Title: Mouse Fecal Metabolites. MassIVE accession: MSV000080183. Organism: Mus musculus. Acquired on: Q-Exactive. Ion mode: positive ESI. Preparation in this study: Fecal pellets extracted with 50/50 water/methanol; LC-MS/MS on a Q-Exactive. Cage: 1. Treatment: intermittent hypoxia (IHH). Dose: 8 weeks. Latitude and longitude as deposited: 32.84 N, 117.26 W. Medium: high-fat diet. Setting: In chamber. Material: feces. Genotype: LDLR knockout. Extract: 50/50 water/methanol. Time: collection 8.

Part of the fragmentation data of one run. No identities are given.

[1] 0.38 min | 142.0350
mass/charge: 56.9652 68.9824 82.0139 84.9597 86.9927 100.0243 101.0250 102.9703 105.0033 110.0083 113.9638 118.0350 119.0190 120.9809 123.0138 126.0915 128.0193 129.0204 131.9745 142.0350
Height: 3 2 2 100 5 17 2 21 13 2 5 6 8 7 3 5 23 3 2 3

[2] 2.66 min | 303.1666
mass/charge: 81.0700 86.0964 95.0855 96.0816 107.0491 120.0810 121.1026 123.0441 124.0758 126.0222 137.0599 138.0914 145.1031 149.0233 153.0181 164.0727 180.1019 181.1054 195.0297 231.0651 239.1788 257.1901 259.0596 285.1840 287.1994 303.1709
Height: 2 2 2 2 2 3 2 6 25 3 3 4 2 5 8 3 100 13 2 3 3 3 6 3 3 2

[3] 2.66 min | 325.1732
mass/charge: 70.0659 72.0816 81.0707 83.0857 86.0965 91.0552 93.0710 95.0864 120.0822 123.0440 126.0222 126.0930 136.0759 137.0599 149.0599 163.0389 163.0753 164.0423 164.0704 165.0741 175.0753 182.0813 183.0847 191.0705 205.0860 235.1518 278.1454 281.1524
Height: 3 3 4 4 6 3 3 3 5 7 9 6 11 6 3 23 4 4 100 13 5 70 9 12 18 3 3 3

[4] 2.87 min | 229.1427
mass/charge: 67.0546 69.0702 70.0660 72.0816 81.0700 83.0499 83.0864 91.0542 93.0698 95.0855 97.0648 105.0699 107.0868 109.0660 109.1024 119.0857 121.1013 123.1169 133.1032 147.0828 147.1169 148.1203 157.1012 165.1273 166.1308 175.1118 176.1176 193.1223
Height: 9 6 5 5 27 5 5 13 7 6 8 18 9 5 5 17 14 23 7 5 100 15 21 49 7 29 5 12

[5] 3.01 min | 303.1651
mass/charge: 81.0707 95.0854 105.0711 107.0857 119.0856 124.0758 126.0221 133.1015 137.0600 138.0932 145.1012 147.1171 157.1033 180.1019 181.1054 213.1669 227.1789 228.1869 239.1791 257.1891 285.1844
Height: 3 3 2 2 2 26 2 3 6 4 3 3 2 100 13 2 2 4 3 4 5

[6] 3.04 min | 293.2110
mass/charge: 67.0546 69.0702 71.0858 79.0546 81.0700 91.0552 93.0709 95.0492 95.0854 99.0805 105.0700 107.0504 107.0858 109.1025 119.0872 123.0805 131.0872 133.1031 135.1188 151.0757 151.1118 159.1168 177.1277 231.1376 249.1659 257.1940 275.1996 276.2071
Height: 49 40 46 33 70 29 52 46 44 46 65 32 43 35 56 88 29 44 30 38 88 34 42 50 51 28 100 28

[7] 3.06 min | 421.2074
mass/charge: 86.0973 243.0872 244.0929 378.1071 378.1532 379.1567 380.1598 421.2082
Height: 3 51 14 4 100 24 3 10

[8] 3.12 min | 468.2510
mass/charge: 70.0653 81.0695 83.0852 86.0965 95.0851 99.0804 107.0851 110.0709 120.0804 121.1009 145.1009 156.0761 159.1162 166.0862 180.1017 271.1433 271.2053 285.1587 286.1631 299.1383 301.1533 343.1650 344.1727 345.1446 345.1790 468.2498
Height: 3 3 3 5 2 4 2 3 2 2 2 3 2 5 6 3 4 16 2 3 8 15 100 3 41 29

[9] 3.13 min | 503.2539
mass/charge: 107.0491 138.0915 154.0862 168.1019 260.1275 272.0997 272.1274 273.1309 274.1414 366.1697 367.1730 399.2281 503.2529
Height: 12 19 5 3 10 5 100 18 3 17 4 2 4

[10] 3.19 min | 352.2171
mass/charge: 81.0701 95.0855 107.0855 109.1012 119.0857 121.1027 125.0962 127.1118 133.1030 145.1032 147.1169 159.1189 173.1349 185.1326 199.1484 211.1483 227.1068 229.1223 259.2093 269.1892 271.2093 287.2043 305.2101 306.2189 315.1945 316.1974 317.2154 333.2105
Height: 52 59 46 68 44 41 37 90 45 55 48 40 38 55 34 68 54 90 55 61 35 83 100 35 95 48 40 55

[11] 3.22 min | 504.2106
mass/charge: 107.0491 108.0807 138.0915 148.0758 154.0863 212.1070 226.1222 254.1171 255.1203 260.1274 272.1275 273.1309 366.1698 367.1731 379.1321 380.1350 381.1315
Height: 8 6 12 2 4 4 4 15 3 7 41 15 11 5 100 24 6

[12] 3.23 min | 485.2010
mass/charge: 70.0659 86.0964 95.0863 107.0866 109.1026 123.0457 126.0236 133.1027 137.0613 145.1030 159.1187 243.0871 244.0928 257.1070 359.1596 360.1685 378.1531 379.1570 380.1605
Height: 3 3 2 2 2 3 2 2 2 2 3 63 17 2 11 5 100 29 3

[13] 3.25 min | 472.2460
mass/charge: 124.0757 168.0654 180.1019 181.1053 303.1692 304.1725 347.1598 348.1633 472.2449
Height: 5 5 100 14 30 6 29 7 4

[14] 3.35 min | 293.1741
mass/charge: 81.0700 91.0551 93.0709 95.0855 97.0649 107.0505 107.0856 109.1014 119.0857 121.1014 125.0979 133.1031 137.0963 147.0826 151.1120 159.1191 171.1171 173.0963 201.1674 211.1487 219.1743 229.1586 230.1619 247.1690 248.1728 275.1687 275.2046 277.2157
Height: 16 11 13 22 13 18 16 12 14 14 10 14 10 11 21 18 15 17 16 16 11 100 16 87 18 19 11 11

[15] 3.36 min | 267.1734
mass/charge: 81.0700 95.0856 105.0336 107.0492 108.0536 109.1012 119.0870 121.0662 133.0650 133.1029 147.0803 157.1034 159.0804 167.0882 169.1012 173.0986 183.0315 187.1119 195.1195 197.0995 199.1146 207.1205 209.1325 210.1410 211.1117 212.1188 225.1311 249.1638
Height: 11 12 22 100 8 10 6 8 29 8 20 7 14 7 19 14 8 13 6 9 7 6 24 6 96 19 7 18

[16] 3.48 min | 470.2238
mass/charge: 81.0700 95.0856 107.0857 109.1013 110.0714 119.0858 121.1013 133.1016 145.1017 147.1169 156.0789 159.1170 171.1172 173.1352 180.1019 201.1640 241.1941 303.1690 345.1444 346.1476 347.1562
Height: 2 4 3 3 4 4 4 3 3 2 5 3 2 3 12 2 3 3 100 24 4

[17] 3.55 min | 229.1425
mass/charge: 56.9656 67.0551 69.0707 81.0700 83.0864 86.0969 91.0546 93.0705 97.0659 99.0814 105.0712 107.0867 109.0659 109.1021 119.0871 121.1028 123.1184 131.0868 133.1032 147.0820 147.1170 148.1221 157.1034 165.1275 166.1330 171.1192 175.1118 193.1248
Height: 5 11 11 34 5 5 7 7 9 5 19 11 5 5 20 15 26 5 13 6 100 14 20 54 6 13 25 5

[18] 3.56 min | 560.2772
mass/charge: 70.0661 72.0817 86.0974 107.0867 109.1025 120.0817 126.0237 137.0601 159.1192 227.1462 329.1489 330.1557 331.1664 337.2581 363.1754 377.1912 435.1924 436.1992 437.2030 438.2143 462.2667 464.2890 480.2841 560.2743
Height: 3 3 4 3 3 2 9 10 3 3 20 17 3 4 3 2 13 100 33 4 5 3 3 26

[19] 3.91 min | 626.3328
mass/charge: 67.0551 85.0648 95.0490 95.0863 113.0597 126.0220 131.0706 147.1186 159.1188 180.1020 206.0844 211.1514 220.0671 238.0515 238.0740 239.0774 253.1947 269.1903 271.2099 287.2053 307.2416 325.2572 335.2357 353.2467 354.2564 355.2682 371.2572 447.3530
Height: 14 5 5 3 9 100 4 2 4 5 4 2 7 4 73 7 4 3 3 3 4 3 6 11 3 3 6 2

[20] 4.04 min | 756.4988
mass/charge: 159.1190 245.1535 251.1789 252.1826 253.1581 269.1894 270.1926 271.1689 285.1844 287.2001 297.1840 298.1874 305.2100 315.1948 316.1982 317.2317 329.1743 332.2220 335.2368 351.2224 353.2473 354.2513 355.2622 356.2668 371.2579 372.2622 373.2736 389.2689
Height: 4 4 16 3 3 54 10 5 5 5 49 12 13 100 24 4 4 12 10 4 28 6 14 6 12 3 7 10

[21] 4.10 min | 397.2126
mass/charge: 81.0701 83.0856 95.0856 107.0492 107.0856 109.1026 126.0914 145.1014 147.1171 150.0935 159.1192 168.1019 214.1225 253.1946 254.1173 272.1276 273.1311 274.1436 275.1794 293.1853
Height: 3 3 3 7 2 3 2 2 2 2 2 13 3 3 2 100 20 10 2 5

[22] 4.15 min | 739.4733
mass/charge: 95.0856 109.1025 119.0859 147.1168 159.1170 163.0753 177.0936 189.0939 191.1064 193.1225 203.1070 239.1792 267.1736 268.1781 269.1911 285.1841 286.1874 287.2003 295.1694 313.1789 314.1818 315.1996 331.1523 331.1897 332.1933 355.2633 356.2727 373.2738
Height: 4 2 3 7 3 11 3 3 3 12 3 5 16 2 3 100 22 3 3 26 5 3 3 61 14 8 2 4

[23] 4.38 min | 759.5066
mass/charge: 81.0699 95.0854 107.0854 119.0855 133.1012 135.1169 145.1012 147.1167 159.1168 161.1322 199.1481 209.1332 213.1637 227.1431 227.1786 241.1945 245.1532 247.1689 259.1685 261.1841 305.2098 319.2415 337.2518 355.2628 356.2662 357.2691 373.2734 374.2766
Height: 2 2 3 3 2 2 4 3 5 3 4 3 6 3 3 3 6 3 2 3 5 4 7 100 27 3 44 12

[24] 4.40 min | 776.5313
mass/charge: 107.0861 145.1028 147.1187 159.1166 161.1350 167.1090 213.1668 245.1570 247.1728 287.2002 305.2106 317.2104 319.2474 333.2119 337.2525 351.2222 355.2628 356.2664 357.2788 368.2487 373.2298 373.2734 374.2773 391.2841 426.3208 427.3269
Height: 2 2 3 5 4 3 4 4 4 6 10 5 4 4 7 4 100 27 3 4 4 86 24 7 15 6

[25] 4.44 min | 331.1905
mass/charge: 57.0703 67.0550 69.0701 81.0700 93.0698 95.0854 107.0855 109.1012 119.0869 121.1012 123.1167 133.1028 135.1186 147.1167 163.0754 193.1225 203.1069 218.1535 267.1739 269.1893 277.2156 279.2312 285.1841 286.1880 287.1993 313.1797 315.1940 331.1954
Height: 22 31 23 59 32 64 44 52 26 36 22 31 27 53 29 26 50 30 52 42 30 58 100 23 43 29 34 97

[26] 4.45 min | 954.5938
mass/charge: 145.1027 161.1350 213.1665 243.1777 253.1984 269.1892 355.2626 356.2728 373.2733 377.2838 379.3050 395.2940 396.2972 397.3102 413.3046 414.3083 415.3197 431.3233 448.3421 450.3562 466.2899 466.3528 467.3555 468.3698
Height: 2 3 2 2 3 4 20 3 17 4 2 42 10 16 100 29 35 3 8 8 4 82 26 3

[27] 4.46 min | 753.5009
mass/charge: 146.0601 147.0572 205.0611 206.0687 207.0762 219.0763 284.2000 285.1953 286.1988 345.2169 346.2201
Height: 4 7 2 3 3 6 9 28 6 100 24

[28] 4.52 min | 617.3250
mass/charge: 57.0344 59.0495 81.0707 117.0910 146.0578 148.0039 148.0755 175.1332 202.0574 202.0840 203.0875 269.1642 281.1662 287.1790 313.1010 313.1170 313.1511 314.1545 315.1664 316.1707 325.1512 326.1544 327.1664 395.2542 484.2491 502.2584 520.2674 617.3291
Height: 3 35 3 15 11 25 11 6 3 98 16 4 4 5 3 5 100 30 40 6 39 15 9 7 6 7 7 22

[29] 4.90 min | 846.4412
mass/charge: 69.0337 107.0855 119.0856 120.0888 129.0546 135.0805 136.0838 147.0651 281.1374 415.2112 416.2145
Height: 4 5 100 9 4 31 3 3 5 13 4

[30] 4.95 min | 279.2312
mass/charge: 55.0551 57.0703 67.0545 69.0338 69.0702 71.0864 79.0550 81.0699 83.0500 83.0857 91.0544 93.0701 95.0854 105.0710 107.0855 109.1012 119.0870 121.1012 123.1168 133.1024 135.0805 135.1186 137.1344 147.1190 149.0254 149.1342 161.1345 261.2252
Height: 15 19 61 37 25 11 12 82 13 18 18 21 79 16 63 43 14 25 26 13 100 21 13 14 18 12 13 14
